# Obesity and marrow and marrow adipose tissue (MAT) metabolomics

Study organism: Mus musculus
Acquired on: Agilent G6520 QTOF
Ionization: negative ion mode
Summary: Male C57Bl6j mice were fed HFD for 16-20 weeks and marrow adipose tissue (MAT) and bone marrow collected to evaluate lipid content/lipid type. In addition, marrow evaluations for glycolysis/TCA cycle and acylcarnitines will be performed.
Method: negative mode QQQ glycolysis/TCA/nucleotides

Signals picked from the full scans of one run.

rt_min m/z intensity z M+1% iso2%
29.37 279.233 6.9e2 - - -
29.37 663.345 4.7e2 - - -
29.37 665.334 3.5e2 - - -
29.39 335.906 6.7e2 - - -
29.39 442.870 6.3e2 - - -
29.39 367.889 5.0e2 - - -
29.39 316.061 4.4e2 - - -
29.39 261.061 3.7e2 - - -
29.40 504.295 5.1e2 - - -
29.40 332.919 4.3e2 - - -
29.40 341.033 3.5e2 - - -
29.40 480.972 3.3e2 - - -
29.42 168.989 7.8e2 - - -
29.42 472.253 5.8e2 - - -
29.42 371.867 5.1e2 - - -
29.44 227.201 5.8e2 - - -
29.44 474.251 4.9e2 - - -
29.45 529.292 7.2e2 - - -
29.45 265.149 6.9e2 - - -
29.45 272.884 6.1e2 - - -
29.45 395.866 4.8e2 - - -
29.45 253.215 4.5e2 - - -
29.45 275.105 3.0e2 - - -
29.47 501.265 7.7e2 - - -
29.47 490.278 5.6e2 - - -
29.47 291.099 4.0e2 - - -
29.49 367.886 4.1e2 - - -
29.50 274.051 8.3e2 - - -
29.50 380.973 8.0e2 - - -
29.50 330.916 7.2e2 - - -
29.50 430.836 5.0e2 - - -
29.52 325.187 8.0e2 - - -
29.52 209.932 6.8e2 - - -
29.52 530.321 5.4e2 - - -
29.52 211.931 4.1e2 - - -
29.52 444.973 3.3e2 - - -
29.54 330.974 5.9e2 - - -
29.54 253.219 5.4e2 - - -
29.55 534.808 5.1e2 - - -
29.55 502.262 4.1e2 - - -
29.55 445.238 3.9e2 - - -
29.57 297.152 6.6e2 - - -
29.57 402.995 6.1e2 - - -
29.57 517.277 5.1e2 - - -
29.59 515.280 8.1e2 - - -
29.59 176.045 7.7e2 - - -
29.59 442.866 6.8e2 - - -
29.59 309.102 5.1e2 - - -
29.59 490.283 4.1e2 - - -
29.60 249.973 6.6e2 - - -
29.60 671.328 5.1e2 - - -
29.60 472.244 5.1e2 - - -
29.60 422.228 3.8e2 - - -
29.62 330.918 8.5e2 - - -
29.62 530.314 4.9e2 - - -
29.63 249.977 7.2e2 - - -
29.63 356.999 4.7e2 - - -
29.65 329.092 7.8e2 - - -
29.65 474.839 5.6e2 - - -
29.65 398.861 4.5e2 - - -
29.65 446.236 3.9e2 - - -
29.65 155.947 3.5e2 - - -
29.67 505.276 5.5e2 - - -
29.67 412.823 5.4e2 - - -
29.67 473.268 5.4e2 - - -
29.67 248.045 4.9e2 - - -
29.67 293.180 4.3e2 - - -
29.68 380.977 7.9e2 - - -
29.68 470.257 7.8e2 - - -
29.68 474.845 5.7e2 - - -
29.70 230.989 6.7e2 - - -
29.70 395.870 5.9e2 - - -
29.72 330.978 6.9e2 - - -
29.72 517.275 5.0e2 - - -
29.72 339.203 3.1e2 - - -
29.73 209.935 6.6e2 - - -
29.73 371.872 4.2e2 - - -
29.73 440.870 4.0e2 - - -
29.73 637.337 3.1e2 - - -
29.75 136.936 3.5e2 - - -
29.77 253.219 5.7e2 - - -
29.77 388.133 4.3e2 - - -
29.77 499.277 4.0e2 - - -
29.77 490.278 3.9e2 - - -
29.77 326.024 3.3e2 - - -
29.77 250.976 3.0e2 - - -
29.78 348.874 6.7e2 - - -
29.78 419.213 4.2e2 - - -
29.78 136.891 3.8e2 - - -
29.78 338.899 3.2e2 - - -
29.80 119.032 6.9e2 - - -
29.80 330.921 6.2e2 - - -
29.80 180.990 4.9e2 - - -
29.82 241.216 5.4e2 - - -
29.82 253.018 4.1e2 - - -
29.83 327.017 8.9e2 - - -
29.83 265.147 5.9e2 - - -
29.83 513.289 5.3e2 - - -
29.83 259.923 4.6e2 - - -
29.83 332.918 4.4e2 - - -
29.83 534.813 3.3e2 - - -
29.83 527.281 3.1e2 - - -
29.85 345.090 8.2e2 - - -
29.85 463.266 7.5e2 - - -
29.85 486.250 5.2e2 - - -
29.85 456.830 4.6e2 - - -
29.85 697.346 3.5e2 - - -
29.87 470.254 8.0e2 - - -
29.87 367.884 4.4e2 - - -
29.87 530.304 3.8e2 - - -
29.88 290.904 6.6e2 - - -
29.88 227.199 5.6e2 - - -
29.88 473.269 4.5e2 - - -
29.90 474.842 6.2e2 - - -
29.90 446.236 5.1e2 - - -
29.90 297.156 4.0e2 - - -
29.90 371.867 3.9e2 - - -
29.92 458.219 5.6e2 - - -
29.92 309.101 4.6e2 - - -
29.92 241.220 4.6e2 - - -
29.92 530.314 4.0e2 - - -
29.92 211.930 3.8e2 - - -
29.92 480.971 3.0e2 - - -
29.95 274.053 5.3e2 - - -
29.98 462.268 6.0e2 - - -
29.98 517.275 5.9e2 - - -
30.00 116.071 6.4e2 - - -
30.00 293.178 4.4e2 - - -
30.00 505.274 4.0e2 - - -
30.02 339.038 7.3e2 - - -
30.02 230.986 6.8e2 - - -
30.02 515.284 6.5e2 - - -
30.02 294.892 5.0e2 - - -
30.02 329.093 4.1e2 - - -
30.02 316.061 4.0e2 - - -
30.02 214.914 3.3e2 - - -
30.03 272.884 7.1e2 - - -
30.03 338.895 6.2e2 - - -
30.03 279.234 5.9e2 - - -
30.03 290.908 5.5e2 - - -
30.03 473.263 4.4e2 - - -
30.05 345.089 6.4e2 - - -
30.05 269.243 5.1e2 - - -
30.05 534.807 4.4e2 - - -
30.05 527.282 3.7e2 - - -
30.07 136.890 5.2e2 - - -
30.07 332.914 4.5e2 - - -
30.08 227.201 6.6e2 - - -
30.08 257.928 5.8e2 - - -
30.08 276.932 4.1e2 - - -
30.08 261.058 3.7e2 - - -
30.08 422.230 3.2e2 - - -
30.13 279.231 5.9e2 - - -
30.13 241.215 4.8e2 - - -
30.13 490.284 4.5e2 - - -
30.15 155.946 4.1e2 - - -
30.15 356.994 3.2e2 - - -
30.17 501.260 6.9e2 1 53 -
30.17 470.258 6.0e2 - - -
30.17 314.906 5.4e2 - - -
30.17 199.805 4.9e2 - - -
30.17 505.279 3.4e2 - - -
30.18 463.272 6.3e2 - - -
30.18 253.215 3.4e2 - - -
30.18 407.275 3.4e2 - - -
30.22 530.307 4.3e2 - - -
30.23 209.932 8.2e2 - - -
30.23 265.148 6.7e2 - - -
30.23 293.894 5.9e2 - - -
30.23 290.911 5.7e2 - - -
30.23 517.284 5.4e2 - - -
30.23 472.247 5.0e2 - - -
30.23 309.103 4.3e2 - - -
30.25 371.868 5.7e2 - - -
30.25 136.892 4.8e2 - - -
30.25 388.131 4.0e2 - - -
30.25 235.923 3.5e2 - - -
30.27 241.217 6.1e2 - - -
30.27 397.866 4.8e2 - - -
30.27 473.266 3.2e2 - - -
30.27 727.353 3.1e2 - - -
30.27 269.248 3.0e2 - - -
30.28 209.935 8.6e2 - - -
30.28 279.234 6.0e2 - - -
30.28 208.071 3.2e2 - - -
30.30 440.870 4.4e2 - - -
30.30 480.973 3.1e2 - - -
30.31 463.268 6.0e2 - - -
30.31 280.983 5.3e2 - - -
30.31 398.862 3.6e2 - - -
30.31 214.912 3.2e2 - - -
30.33 177.040 4.4e2 - - -
30.35 352.861 8.4e2 - - -
30.35 249.114 5.6e2 - - -
30.35 419.209 3.4e2 - - -
30.36 348.874 4.9e2 - - -
30.36 297.151 4.6e2 - - -
30.36 412.822 4.4e2 - - -
30.36 407.282 4.4e2 - - -
30.36 433.300 4.3e2 - - -
30.36 422.228 3.0e2 - - -
30.41 326.022 5.0e2 - - -
30.41 293.179 3.2e2 - - -
30.41 474.245 3.1e2 - - -
30.43 289.911 7.5e2 - - -
30.43 348.878 4.8e2 - - -
30.45 279.233 6.3e2 - - -
30.45 309.101 5.5e2 - - -
30.45 330.975 5.3e2 - - -
30.45 372.868 4.2e2 - - -
30.45 270.904 3.8e2 - - -
30.45 445.230 2.8e2 - - -
30.46 230.985 5.1e2 - - -
30.46 180.990 4.8e2 - - -
30.46 517.280 4.8e2 - - -
30.46 259.919 4.7e2 - - -
30.48 365.890 7.6e2 - - -
30.48 325.185 7.4e2 - - -
30.48 474.844 6.1e2 - - -
30.48 502.267 4.7e2 - - -
30.50 198.954 6.0e2 - - -
30.51 430.977 3.7e2 - - -
30.51 462.263 3.7e2 - - -
30.51 155.947 3.3e2 - - -
30.53 513.294 6.8e2 - - -
30.53 329.093 4.8e2 - - -
30.53 371.868 4.5e2 - - -
30.56 515.286 6.5e2 - - -
30.56 270.899 5.0e2 - - -
30.56 248.048 4.2e2 - - -
30.60 335.905 5.9e2 - - -
30.60 136.889 5.2e2 - - -
30.60 486.253 4.2e2 - - -
30.61 470.258 6.3e2 - - -
30.61 462.271 6.1e2 - - -
30.61 274.055 5.9e2 - - -
30.63 199.805 6.4e2 - - -
30.63 248.044 4.6e2 - - -
30.65 174.957 7.0e2 - - -
30.65 433.295 5.9e2 - - -
30.65 313.907 3.8e2 - - -
30.66 517.285 4.3e2 - - -
30.66 534.808 4.3e2 - - -
30.68 227.201 6.0e2 - - -
30.68 380.973 5.5e2 - - -
30.68 253.218 5.4e2 - - -
30.68 412.825 4.6e2 - - -
30.71 501.267 6.4e2 - - -
30.71 472.250 5.0e2 - - -
30.71 372.871 4.9e2 - - -
30.73 279.234 6.1e2 - - -
30.73 235.924 5.8e2 - - -
30.75 529.288 5.0e2 - - -
30.76 311.907 7.8e2 - - -
30.76 335.901 4.5e2 - - -
30.76 440.874 4.1e2 - - -
30.78 309.106 3.9e2 - - -
30.78 517.276 3.9e2 - - -
30.80 230.986 4.6e2 - - -
30.80 490.290 3.6e2 - - -
30.81 249.111 6.7e2 - - -
30.81 198.954 6.5e2 - - -
30.81 257.930 5.0e2 - - -
30.81 458.223 4.0e2 - - -
30.81 279.230 3.8e2 - - -
30.81 297.155 3.3e2 - - -
30.81 395.872 2.8e2 - - -
30.85 329.094 3.4e2 - - -
30.86 311.904 6.5e2 - - -
30.86 136.936 4.0e2 - - -
30.88 174.955 6.3e2 - - -
30.88 398.866 2.8e2 - - -
30.90 173.958 7.4e2 - - -
30.91 227.205 7.1e2 - - -
30.91 269.248 5.0e2 - - -
30.93 501.267 5.9e2 - - -
30.93 230.985 4.3e2 - - -
30.93 397.866 4.1e2 - - -
30.94 168.989 7.2e2 - - -
30.94 472.248 4.8e2 - - -
30.96 248.042 5.1e2 - - -
30.96 136.892 4.9e2 - - -
30.96 280.984 4.7e2 - - -
30.96 367.886 4.2e2 - - -
30.96 430.974 3.9e2 - - -
30.98 314.907 5.4e2 - - -
30.98 326.019 4.7e2 - - -
30.98 515.289 4.4e2 - - -
30.98 337.898 4.4e2 - - -
30.98 402.998 4.3e2 - - -
30.98 335.905 3.5e2 - - -
30.99 515.281 5.3e2 - - -
30.99 253.015 5.1e2 - - -
30.99 119.032 4.7e2 - - -
30.99 332.916 3.9e2 - - -
30.99 214.913 3.6e2 - - -
31.03 433.297 3.6e2 - - -
31.04 470.260 5.9e2 - - -
31.04 442.871 5.2e2 - - -
31.04 463.268 4.9e2 - - -
31.04 444.238 4.4e2 - - -
31.06 309.099 4.2e2 - - -
31.06 430.837 3.5e2 - - -
31.09 352.859 8.0e2 - - -
31.09 227.201 5.5e2 - - -
31.09 241.217 5.5e2 - - -
31.11 446.235 4.5e2 - - -
31.13 279.230 6.0e2 - - -
31.13 176.048 5.1e2 - - -
31.13 293.178 3.3e2 - - -
31.14 327.017 7.1e2 - - -
31.14 257.926 5.4e2 - - -
31.14 198.954 4.9e2 - - -
31.14 365.894 4.8e2 - - -
31.14 529.301 4.4e2 - - -
31.14 350.861 4.0e2 - - -
31.16 530.320 3.8e2 - - -
31.16 269.251 3.1e2 - - -
31.18 180.990 5.8e2 - - -
31.18 463.274 3.9e2 - - -
31.19 259.923 4.9e2 - - -
31.19 412.828 4.2e2 - - -
31.21 241.218 5.5e2 - - -
31.21 253.220 5.3e2 - - -
31.21 513.296 4.8e2 - - -
31.21 348.876 4.3e2 - - -
31.23 335.902 4.9e2 - - -
31.24 289.911 8.0e2 - - -
31.24 365.888 7.8e2 - - -
31.24 276.931 3.5e2 - - -
31.24 499.279 2.7e2 - - -
31.26 346.878 8.5e2 - - -
31.26 380.977 5.5e2 - - -
31.28 371.867 4.4e2 - - -
31.28 230.988 3.8e2 - - -
31.28 367.887 3.7e2 - - -
31.28 517.282 3.5e2 - - -
31.29 248.046 7.3e2 - - -
31.29 294.889 5.5e2 - - -
31.29 397.868 3.7e2 - - -
31.31 415.182 3.2e2 - - -
31.33 345.090 5.5e2 - - -
31.33 274.052 5.5e2 - - -
31.33 297.153 3.5e2 - - -
31.34 314.906 6.4e2 - - -
31.34 119.028 5.0e2 - - -
31.34 329.094 4.3e2 - - -
31.34 259.923 3.7e2 - - -
31.36 330.972 5.3e2 - - -
31.36 198.957 4.2e2 - - -
31.36 372.871 3.5e2 - - -
31.38 270.903 5.9e2 - - -
31.38 332.919 3.4e2 - - -
31.39 489.276 8.1e2 - - -
31.39 488.282 5.9e2 - - -
31.39 227.204 5.7e2 - - -
31.39 261.057 5.7e2 - - -
31.39 335.906 4.6e2 - - -
31.41 176.045 7.4e2 - - -
31.41 227.201 5.3e2 - - -
31.41 326.024 3.8e2 - - -
31.43 635.358 4.7e2 - - -
31.43 261.059 3.9e2 - - -
31.43 531.294 3.2e2 - - -
31.44 119.034 5.4e2 - - -
31.44 348.876 4.9e2 - - -
31.44 445.232 3.0e2 - - -
31.46 412.825 6.6e2 - - -
31.46 309.103 6.2e2 - - -
31.46 486.255 4.4e2 - - -
31.46 269.250 3.9e2 - - -
31.48 289.907 8.6e2 - - -
31.48 174.955 6.9e2 - - -
31.48 345.090 5.1e2 - - -
31.48 517.278 4.2e2 - - -
31.49 529.292 5.7e2 - - -
31.51 330.977 6.1e2 - - -
31.53 337.900 5.4e2 - - -
31.53 501.270 4.8e2 - - -
31.53 341.032 3.5e2 - - -
31.53 260.923 3.2e2 - - -
31.54 198.953 8.2e2 - - -
31.54 174.958 5.4e2 - - -
31.54 329.092 4.3e2 - - -
31.56 198.956 5.5e2 - - -
31.56 248.045 4.9e2 - - -
31.56 430.972 4.5e2 - - -
31.56 269.245 3.5e2 - - -
31.56 585.341 2.9e2 - - -
31.57 338.898 3.5e2 - - -
31.59 489.281 7.5e2 - - -
31.59 199.805 5.9e2 - - -
31.59 294.888 5.9e2 - - -
31.59 180.992 4.9e2 - - -
31.61 486.259 4.9e2 - - -
31.61 276.935 3.8e2 - - -
31.62 253.019 6.2e2 - - -
31.62 171.138 4.6e2 - - -
31.64 502.259 3.4e2 - - -
31.64 458.222 3.1e2 - - -
